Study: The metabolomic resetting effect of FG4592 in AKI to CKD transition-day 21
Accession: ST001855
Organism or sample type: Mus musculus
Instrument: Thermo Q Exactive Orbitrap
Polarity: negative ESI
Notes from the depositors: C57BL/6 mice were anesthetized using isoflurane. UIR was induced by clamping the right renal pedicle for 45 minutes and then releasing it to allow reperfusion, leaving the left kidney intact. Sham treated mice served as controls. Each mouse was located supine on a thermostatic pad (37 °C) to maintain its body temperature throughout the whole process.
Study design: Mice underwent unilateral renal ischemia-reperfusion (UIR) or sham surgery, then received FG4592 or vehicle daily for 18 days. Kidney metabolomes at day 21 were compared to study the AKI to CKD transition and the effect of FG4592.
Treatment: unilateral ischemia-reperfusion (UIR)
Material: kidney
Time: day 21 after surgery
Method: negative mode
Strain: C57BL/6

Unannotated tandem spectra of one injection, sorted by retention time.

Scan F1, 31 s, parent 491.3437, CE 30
98.9154=74 131.0853=76 142.9177=100 174.1740=91 477.7206=97

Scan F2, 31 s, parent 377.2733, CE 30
52.9686=94 74.9001=94 77.0034=82 86.0551=81 339.3149=100

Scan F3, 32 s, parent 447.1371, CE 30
51.9623=78 125.8952=97 130.8869=90 136.1293=99 194.8505=90 402.2907=100

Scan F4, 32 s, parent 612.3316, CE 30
96.8645=85 185.9178=80 272.2662=96 589.8152=100

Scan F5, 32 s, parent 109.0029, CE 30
53.3673=52 54.3311=53 59.8334=52 69.4189=65 70.5738=69 82.9728=67 88.0481=69 92.6699=100 92.6748=94

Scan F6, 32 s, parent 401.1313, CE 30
50.4172=80 62.9760=79 74.3901=98 74.8178=88 75.0539=89 90.7864=100 131.2788=94 231.8044=99

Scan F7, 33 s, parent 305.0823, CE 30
73.9916=8 82.9526=16 110.8686=11 305.0822=100

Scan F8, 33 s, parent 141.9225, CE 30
82.9527=6 84.9496=3 85.0279=6 87.0440=6 97.0282=8 98.0233=6 98.0595=4 99.9243=100 100.0386=3 100.9246=7 109.9327=8 141.9227=11

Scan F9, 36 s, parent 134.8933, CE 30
92.0239=17 92.0489=1 99.9240=1 107.0352=2 107.0487=1 134.8934=100

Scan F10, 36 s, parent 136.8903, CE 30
92.0492=4 93.0331=47 93.0441=7 94.0282=5 99.9241=3 136.8905=100

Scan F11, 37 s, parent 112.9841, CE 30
57.0328=2 68.9942=100 69.0330=9 85.0279=12 112.9845=6

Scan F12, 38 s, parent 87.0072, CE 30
57.1430=3 59.0121=8 60.2843=3 67.5235=3 87.0072=100

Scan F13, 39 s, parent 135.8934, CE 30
65.0128=4 92.0239=80 92.0490=20 93.0330=62 93.0440=8 94.0284=2 99.9242=9 107.0487=5 108.0440=6 135.8935=100

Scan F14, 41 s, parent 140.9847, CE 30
69.0329=10 95.0116=5 96.0073=26 96.0439=11 97.0277=19 98.0233=100 98.0598=8 100.0390=11 112.0394=6

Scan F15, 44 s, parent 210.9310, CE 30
55.0200=21 120.9565=28 153.0540=100 167.0607=38 178.9110=73

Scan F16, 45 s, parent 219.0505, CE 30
88.0387=41 141.9897=9 146.0816=12 154.9456=55 172.9573=100 183.9724=12

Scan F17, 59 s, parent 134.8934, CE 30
92.0239=29 99.9242=1 107.0347=1 134.8934=100

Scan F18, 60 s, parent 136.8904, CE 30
92.0491=3 93.0331=57 93.0441=10 94.0282=4 108.0442=2 136.8905=100

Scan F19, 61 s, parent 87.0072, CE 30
54.3318=2 55.3712=2 59.0122=9 79.6397=3 82.9067=3 87.0073=100

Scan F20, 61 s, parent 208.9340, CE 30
53.5630=68 60.4750=80 62.1087=94 72.2706=89 80.2294=85 108.1926=81 110.3294=85 156.8171=95 172.9568=98 194.8595=100 204.4058=93

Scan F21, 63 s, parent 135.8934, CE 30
65.0126=3 92.0239=100 92.0491=14 93.0273=8 93.0330=61 94.0280=2 99.9241=8 108.0440=8 135.8934=81

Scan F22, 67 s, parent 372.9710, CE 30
85.0277=6 111.0074=100 129.0178=6 154.9981=7 173.0084=4 196.8940=2 198.9537=6 216.9643=2 372.9712=4

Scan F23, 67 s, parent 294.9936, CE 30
111.0073=100 112.0109=4 114.0181=3 129.0182=4 136.9870=3 138.9863=6 154.9978=15 155.0147=2 199.0049=9 276.8215=4 294.9939=14

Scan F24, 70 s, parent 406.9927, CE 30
111.0073=43 136.9871=4 154.9978=2 173.0084=2 188.9851=6 232.9756=100 233.9776=5 388.9827=2 406.9929=21

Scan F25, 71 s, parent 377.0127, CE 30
66.0037=5 78.9574=21 96.9679=21 99.9233=5 111.0076=70 173.0085=6 184.9848=36 191.0193=100 217.2116=5 291.0460=6

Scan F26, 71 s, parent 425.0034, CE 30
101.9997=46 111.0070=100 114.0178=97 176.8844=39 191.0182=84 338.2039=41

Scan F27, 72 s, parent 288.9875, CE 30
71.0119=4 96.9585=25 96.9680=13 99.9243=22 111.0073=13 115.0023=7 115.9194=11 116.9268=6 129.0175=4 132.0289=12 159.0093=7 172.0291=15 173.0253=100 191.0191=23

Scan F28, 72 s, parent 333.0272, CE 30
78.9572=5 96.9583=12 96.9679=11 99.9244=25 111.0073=62 115.0020=14 115.9193=35 116.9193=9 116.9270=9 129.0178=4 133.0127=42 158.0131=12 159.0095=100 333.0275=64

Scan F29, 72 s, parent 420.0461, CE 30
72.9915=2 96.9586=100 146.0449=4

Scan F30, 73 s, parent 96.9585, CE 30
79.9558=3 96.9586=100

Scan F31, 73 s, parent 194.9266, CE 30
96.9586=100

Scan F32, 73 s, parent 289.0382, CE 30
71.0122=3 78.9575=10 96.9681=83 99.9243=5 115.0020=4 129.0181=3 132.0292=4 138.9789=3 159.0093=8 172.0287=9 173.0253=100 174.0285=3 199.0008=9 289.0378=98

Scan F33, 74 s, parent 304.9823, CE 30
75.0070=2 96.9586=100 128.0340=4 135.0286=20

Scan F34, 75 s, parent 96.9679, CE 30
78.9575=100 96.9677=23

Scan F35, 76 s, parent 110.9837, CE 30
78.9575=100 110.9838=6

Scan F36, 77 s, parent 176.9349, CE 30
78.9574=100 158.9242=35 176.9350=48

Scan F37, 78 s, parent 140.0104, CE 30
78.9574=100 140.0105=9

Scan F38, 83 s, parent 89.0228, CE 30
71.0123=3 87.0073=2 89.0229=100

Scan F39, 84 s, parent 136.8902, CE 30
93.0331=7 93.0443=2 94.0281=1 99.9242=2 136.8906=100

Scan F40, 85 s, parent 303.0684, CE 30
78.9574=21 89.0229=3 96.9679=4 124.0061=100 125.0339=10 126.0018=5 128.0337=9 140.0106=82 145.0971=3 152.9945=3 212.0321=3 245.0435=13 280.8891=3 303.0672=3

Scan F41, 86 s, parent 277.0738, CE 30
96.9682=5 113.0342=4 124.0061=100 131.0450=18 277.0742=7

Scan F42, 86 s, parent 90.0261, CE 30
71.0123=30 87.0073=22 90.0262=100

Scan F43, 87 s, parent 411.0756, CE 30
112.9842=8 124.0060=100 191.9942=16 196.0279=11 286.0608=30

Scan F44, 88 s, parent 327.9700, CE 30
112.9843=6 118.0497=4 124.0061=100 191.9942=14

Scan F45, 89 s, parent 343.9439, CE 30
112.9842=8 124.0060=100 128.0340=2 191.9942=14

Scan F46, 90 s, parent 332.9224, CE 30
112.9843=100 128.0341=9 196.0219=2

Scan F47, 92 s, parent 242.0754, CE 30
89.0230=5 110.0233=2 131.0813=100 132.0849=6 156.0767=2 173.0084=2 173.1035=32 174.0879=18 174.1067=6 182.0476=5

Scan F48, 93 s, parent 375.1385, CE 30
101.0227=3 102.9554=15 112.9843=29 124.0065=14 139.9831=24 145.0606=15 145.0971=68 217.1185=12 221.0902=4 225.0852=13 239.0641=3 239.1010=100 240.1049=5 251.1017=4

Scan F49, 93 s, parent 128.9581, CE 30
85.0274=40 88.0386=100

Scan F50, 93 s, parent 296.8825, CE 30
112.9840=5 128.0340=12 128.9582=100 145.0607=4 145.0972=25 168.0768=10 213.0851=4

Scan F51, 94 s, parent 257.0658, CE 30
89.0229=3 104.9524=3 124.0062=2 131.0813=100 132.0851=2 156.0768=10 173.1035=97 174.1070=3 189.0024=4 220.9935=2

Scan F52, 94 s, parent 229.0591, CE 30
103.0383=5 145.0605=16 145.0970=100 160.0607=4 161.0919=2

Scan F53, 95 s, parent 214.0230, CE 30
88.0389=100 89.0423=2 130.0609=31 145.0970=7

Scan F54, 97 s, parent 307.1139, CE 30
88.0389=4 101.0229=6 113.0230=3 115.0196=3 130.0610=3 145.0607=4 145.0970=60 154.0610=100 155.0654=3 175.0407=5 176.0432=5 187.0410=3 217.1189=7 247.0626=5

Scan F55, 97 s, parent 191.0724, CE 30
59.0122=1 71.0119=2 74.0229=1 88.0387=2 89.0226=2 90.9840=2 101.0400=5 111.0071=2 116.0387=4 117.0351=42 124.0061=19 129.0177=2 176.0106=19 191.0727=100

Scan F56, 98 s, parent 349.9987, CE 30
59.0122=3 88.0389=31 89.0229=4 101.0228=4 112.9842=5 119.0338=2 128.0341=24 130.0498=100 154.0611=46 158.0621=3 187.0414=3 198.0496=3 217.0525=7 230.0838=5

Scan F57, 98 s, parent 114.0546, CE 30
66.0333=2 68.9942=2 85.0279=1 86.0231=1 114.0546=100

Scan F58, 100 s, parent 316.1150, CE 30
101.0228=4 154.0611=100 155.0654=3 226.0828=5

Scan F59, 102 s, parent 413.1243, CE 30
51.0499=9 83.8781=12 89.0864=11 154.0603=19 178.1553=14 192.0334=100 314.8863=13

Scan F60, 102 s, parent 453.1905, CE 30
71.0116=12 84.1123=14 110.0345=25 230.0842=100 234.9149=13 271.2773=14 320.1191=17 368.9872=17 453.1920=53

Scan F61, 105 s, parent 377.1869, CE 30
98.0056=25 125.0165=100 154.0609=18

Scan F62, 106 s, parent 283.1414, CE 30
74.0233=3 88.9865=5 95.9759=4 104.0338=14 110.0710=5 115.0499=3 134.0268=4 134.0711=40 154.0613=33 178.0614=100 179.0658=4 209.1040=6 253.0945=34 283.1422=7

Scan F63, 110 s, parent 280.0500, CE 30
118.0493=5 132.0112=100

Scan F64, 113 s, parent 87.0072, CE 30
53.0081=2 59.0121=11 59.9836=3 70.9818=5 87.0072=100

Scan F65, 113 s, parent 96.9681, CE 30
78.9575=100 96.9682=20

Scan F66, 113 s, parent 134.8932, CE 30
75.0072=3 92.0239=52 92.0489=2 107.0348=2 134.8934=100

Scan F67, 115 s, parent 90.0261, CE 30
59.0122=15 71.0123=38 87.0073=23 90.0262=100

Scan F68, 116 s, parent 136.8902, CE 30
92.0489=4 93.0330=72 93.0441=18 94.0282=7 136.8904=100

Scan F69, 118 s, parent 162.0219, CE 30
59.0123=57 71.0122=35 73.0279=100 74.0307=5 84.0438=49 85.0279=39 101.0229=39 113.0228=28 118.0282=23 118.9908=22 119.0489=32 131.0334=19 132.9797=31 162.0187=76

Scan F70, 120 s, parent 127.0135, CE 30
83.0486=100 84.0519=4 99.0436=5 127.0134=4

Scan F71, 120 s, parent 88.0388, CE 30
59.0120=15 60.9913=6 71.0122=50 72.9915=6 88.0388=100

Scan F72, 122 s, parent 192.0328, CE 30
59.0121=4 71.0122=4 74.0229=9 85.0279=8 101.0227=4 103.0019=3 111.0069=4 112.0387=4 114.0546=100 129.0175=8 147.0285=5 176.0108=41 177.0134=12 192.0345=5

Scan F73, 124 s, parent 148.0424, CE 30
59.0123=2 60.9738=5 63.9608=1 70.0283=5 100.0389=48 101.0421=1 120.0652=3 134.0220=2 148.0426=100

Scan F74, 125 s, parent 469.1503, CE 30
78.9575=55 96.9683=22 111.0186=100 112.0390=24 116.0705=23 134.0458=56 135.0296=14 151.0254=18 158.9242=28 174.9789=17 190.0175=26 211.0005=16 225.0881=35 293.0781=13

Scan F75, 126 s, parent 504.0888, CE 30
78.9575=87 96.9681=37 102.0003=8 193.9857=4 275.1075=7 280.0598=5 291.0848=6 309.0956=27 355.0739=9 357.0898=28 389.0620=100 390.0642=8 476.0922=4 504.0886=6

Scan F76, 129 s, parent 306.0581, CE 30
61.9868=100 130.0859=3

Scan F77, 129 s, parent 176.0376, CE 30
74.0231=9 84.0440=15 87.0073=3 98.0232=6 128.0340=100 129.0375=5 130.0860=2 146.9600=7 176.0368=10

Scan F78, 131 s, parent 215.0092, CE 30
59.0123=1 61.9865=6 91.9090=1 130.0861=10 131.0898=2 151.0247=5 171.1027=1 171.1822=1 173.0930=1 177.9013=1 215.0095=100

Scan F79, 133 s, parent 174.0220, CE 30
59.0119=5 71.0122=7 111.0799=4 118.9651=6 131.0813=22 146.9600=100 154.9462=11 155.9454=4 156.9431=4 174.0220=7

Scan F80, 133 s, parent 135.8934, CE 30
92.0239=100 92.0488=4 93.0270=8 93.0329=20 99.9243=2 108.0439=4 135.8934=28

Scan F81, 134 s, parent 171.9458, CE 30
74.0230=13 85.0279=4 88.0388=4 99.9246=30 111.0801=11 115.9194=81 116.9191=3 127.0753=7 129.0911=3 130.0857=21 131.0813=48 135.0300=6 154.9461=100 171.9458=75

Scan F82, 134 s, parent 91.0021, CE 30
63.9607=100

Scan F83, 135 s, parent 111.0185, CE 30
66.0332=2 111.0186=100

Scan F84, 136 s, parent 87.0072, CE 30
54.0040=2 59.0119=10 76.9188=2 87.0071=100

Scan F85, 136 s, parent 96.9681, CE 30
78.9575=100 96.9677=21

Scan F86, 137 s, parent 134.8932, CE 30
65.0127=1 92.0239=60 107.0349=1 134.8934=100

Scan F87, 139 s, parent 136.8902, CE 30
92.0488=1 93.0331=61 93.0443=11 94.0282=4 108.0436=3 123.0312=3 136.8905=100

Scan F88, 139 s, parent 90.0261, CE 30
59.0119=10 60.9913=8 71.0122=29 87.0071=19 90.0262=100

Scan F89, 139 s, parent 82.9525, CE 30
66.9576=3 82.9526=100

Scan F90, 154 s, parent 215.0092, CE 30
158.1896=1 203.8193=1 215.0095=100

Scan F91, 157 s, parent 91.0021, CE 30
71.4628=100 77.6515=92
